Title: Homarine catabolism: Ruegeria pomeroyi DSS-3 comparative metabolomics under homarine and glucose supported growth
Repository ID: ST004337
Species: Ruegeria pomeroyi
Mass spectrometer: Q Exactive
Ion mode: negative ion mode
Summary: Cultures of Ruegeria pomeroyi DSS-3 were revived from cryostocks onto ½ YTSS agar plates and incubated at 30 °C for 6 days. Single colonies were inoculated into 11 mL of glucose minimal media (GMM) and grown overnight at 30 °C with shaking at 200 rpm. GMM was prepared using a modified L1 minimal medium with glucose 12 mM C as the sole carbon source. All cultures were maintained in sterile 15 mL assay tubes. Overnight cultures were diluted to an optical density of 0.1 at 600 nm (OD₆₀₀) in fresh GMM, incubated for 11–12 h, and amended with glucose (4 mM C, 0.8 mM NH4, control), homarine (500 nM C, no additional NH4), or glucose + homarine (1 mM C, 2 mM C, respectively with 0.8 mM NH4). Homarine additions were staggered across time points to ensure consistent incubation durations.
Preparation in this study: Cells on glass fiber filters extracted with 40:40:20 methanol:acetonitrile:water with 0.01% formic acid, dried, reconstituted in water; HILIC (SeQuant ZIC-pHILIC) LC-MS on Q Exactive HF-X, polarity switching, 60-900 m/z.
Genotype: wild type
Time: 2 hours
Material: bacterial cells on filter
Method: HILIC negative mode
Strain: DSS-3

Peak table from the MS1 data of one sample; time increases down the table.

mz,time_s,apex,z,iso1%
94.029,297,4.0e4,-,-
87.019,298,3.5e4,-,-
115.039,299,4.6e4,-,-
135.055,300,3.8e4,-,-
63.999,302,6.9e4,-,-
78.918,302,4.4e4,-,-
241.217,302,4.3e4,-,-
164.065,303,8.8e4,-,-
89.013,303,5.5e4,-,-
225.089,303,5.2e4,-,-
131.035,304,1.8e5,-,-
90.008,304,7.3e4,-,-
116.024,304,6.8e4,-,-
146.035,304,5.0e4,-,-
160.051,304,4.2e4,-,-
87.008,304,3.8e4,-,-
61.017,305,9.6e4,-,-
119.060,307,5.1e4,-,-
184.062,307,3.5e4,-,-
122.035,309,9.9e4,-,-
248.080,309,5.3e4,-,-
161.046,310,5.4e4,-,-
226.877,310,4.2e4,-,-
61.017,313,8.9e4,-,-
80.916,313,3.5e4,-,-
61.027,315,4.5e4,-,-
292.891,316,7.9e4,-,-
117.927,316,6.5e4,-,-
128.009,316,4.8e4,-,-
283.630,316,3.3e4,-,-
115.039,317,4.8e4,-,-
199.170,318,1.2e5,-,-
93.000,318,5.2e4,-,-
78.918,318,4.1e4,-,-
272.883,318,4.0e4,-,-
61.009,319,3.5e4,-,-
131.035,320,3.4e5,-,-
175.062,320,3.3e5,-,-
118.040,320,3.3e5,-,-
147.067,320,3.2e5,-,-
135.066,320,3.1e5,-,-
111.055,320,3.0e5,-,-
138.066,320,3.0e5,-,-
149.046,320,3.0e5,-,-
108.019,320,2.6e5,-,-
159.067,320,2.5e5,-,-
157.051,320,2.5e5,-,-
108.055,320,2.5e5,-,-
177.077,320,2.3e5,-,-
134.071,320,2.3e5,-,-
125.034,320,2.3e5,-,-
97.039,320,2.2e5,-,-
186.078,320,2.2e5,-,-
67.029,320,1.9e5,-,-
162.066,320,1.9e5,-,-
69.008,320,1.9e5,-,-
111.019,320,1.9e5,-,-
202.073,320,1.8e5,-,-
121.040,320,1.7e5,-,-
161.046,320,1.7e5,-,-
96.055,320,1.6e5,-,-
113.034,320,1.6e5,-,-
127.050,320,1.5e5,-,-
173.082,320,1.3e5,-,-
152.046,320,1.3e5,-,-
98.035,320,1.3e5,-,-
84.019,320,1.2e5,-,-
146.071,320,1.2e5,-,-
96.008,320,1.2e5,-,-
137.034,320,1.2e5,-,-
190.073,320,1.0e5,-,-
161.082,320,1.0e5,-,-
164.082,320,9.7e4,-,-
216.089,320,9.5e4,-,-
164.046,320,9.5e4,-,-
123.019,320,9.1e4,-,-
187.062,320,8.9e4,-,-
135.055,320,8.7e4,-,-
173.046,320,8.6e4,-,-
135.030,320,8.1e4,-,-
117.018,320,7.1e4,-,-
248.080,320,6.1e4,-,-
116.034,320,4.3e4,-,-
71.013,320,4.6e4,-,-
250.145,320,3.5e4,-,-
89.023,321,1.0e5,-,-
61.026,321,4.5e4,-,-
194.905,322,2.2e5,-,-
265.157,322,4.8e4,-,-
258.921,323,5.5e4,-,-
474.286,323,5.4e4,-,-
146.024,323,5.1e4,-,-
172.062,324,9.9e4,-,-
119.060,324,6.8e4,-,-
107.037,324,4.9e4,-,-
206.162,324,4.0e4,-,-
157.011,324,3.8e4,-,-
159.076,325,4.9e4,-,-
115.002,327,4.7e4,-,-
206.046,328,4.0e4,-,-
165.074,328,3.4e4,-,-
336.898,330,4.6e4,-,-
95.983,332,5.2e4,-,-
79.956,332,5.1e4,-,-
134.972,332,4.0e4,-,-
80.915,333,3.9e4,-,-
78.918,333,3.4e4,-,-
164.071,335,3.0e5,-,-
164.082,335,3.9e4,-,-
96.984,337,1.1e5,-,-
123.067,338,5.6e4,-,-
89.013,338,4.8e4,-,-
133.040,338,4.7e4,-,-
202.073,338,4.3e4,-,-
210.078,338,3.7e4,-,-
164.046,339,3.9e4,-,-
110.043,340,6.1e4,-,-
84.027,341,3.8e4,-,-
156.943,342,5.3e4,-,-
208.934,342,4.1e4,-,-
325.184,343,6.4e4,-,-
174.078,343,5.1e4,-,-
171.102,345,3.7e4,-,-
61.003,346,9.2e4,-,-
172.121,347,6.2e4,-,-
133.059,347,4.7e4,-,-
78.918,347,3.9e4,-,-
294.180,347,3.5e4,-,-
100.984,349,9.8e4,-,-
135.055,350,5.0e4,-,-
214.080,351,2.2e5,-,-
171.067,351,2.0e5,-,-
162.066,351,1.2e5,-,-
144.056,351,1.1e5,-,-
84.019,351,1.0e5,-,-
92.049,351,1.0e5,-,-
189.077,351,1.0e5,-,-
93.008,351,9.4e4,-,-
154.086,351,9.1e4,-,-
202.073,351,7.6e4,-,-
160.051,351,7.3e4,-,-
123.019,351,7.2e4,-,-
161.046,351,7.2e4,-,-
90.009,351,6.9e4,-,-
127.050,351,6.3e4,-,-
225.089,351,6.2e4,-,-
474.286,351,5.8e4,-,-
283.638,351,5.8e4,-,-
173.046,351,5.6e4,-,-
119.024,351,5.6e4,-,-
140.045,351,5.6e4,-,-
212.876,351,5.1e4,-,-
211.277,351,5.0e4,-,-
164.046,351,4.9e4,-,-
123.066,351,4.9e4,-,-
190.073,351,4.8e4,-,-
126.030,351,3.6e4,-,-
93.033,352,2.2e5,-,-
61.115,352,1.5e5,-,-
61.016,352,1.2e5,-,-
61.036,352,8.9e4,-,-
156.996,352,5.2e4,-,-
228.069,352,5.1e4,-,-
138.019,352,4.6e4,-,-
61.026,352,4.5e4,-,-
66.008,353,1.3e5,-,-
89.023,353,1.2e5,-,-
123.901,353,6.4e4,-,-
112.014,353,5.7e4,-,-
79.956,353,5.5e4,-,-
140.062,353,3.7e4,-,-
112.998,353,9.8e4,-,-
157.011,353,6.4e4,-,-
82.960,353,4.9e4,-,-
148.112,353,4.8e4,-,-
210.059,354,2.5e5,-,-
61.001,355,2.6e5,-,-
235.121,355,1.8e5,-,-
212.132,355,4.6e4,-,-
61.001,356,2.1e5,-,-
141.000,356,1.1e5,-,-
68.024,356,4.5e4,-,-
140.045,356,3.8e4,-,-
94.029,357,5.1e4,-,-
156.943,357,3.4e4,-,-
292.192,358,6.7e4,-,-
226.867,358,5.5e4,-,-
71.013,358,5.0e4,-,-
171.102,358,3.8e4,-,-
296.100,359,4.8e4,-,-
143.070,359,3.5e4,-,-
76.011,360,5.2e4,-,-
206.162,360,5.1e4,-,-
129.060,360,4.4e4,-,-
160.051,360,4.0e4,-,-
150.030,361,3.9e4,-,-
111.019,362,1.1e5,-,-
117.091,362,3.9e4,-,-
92.032,362,3.6e4,-,-
66.008,363,1.8e5,-,-
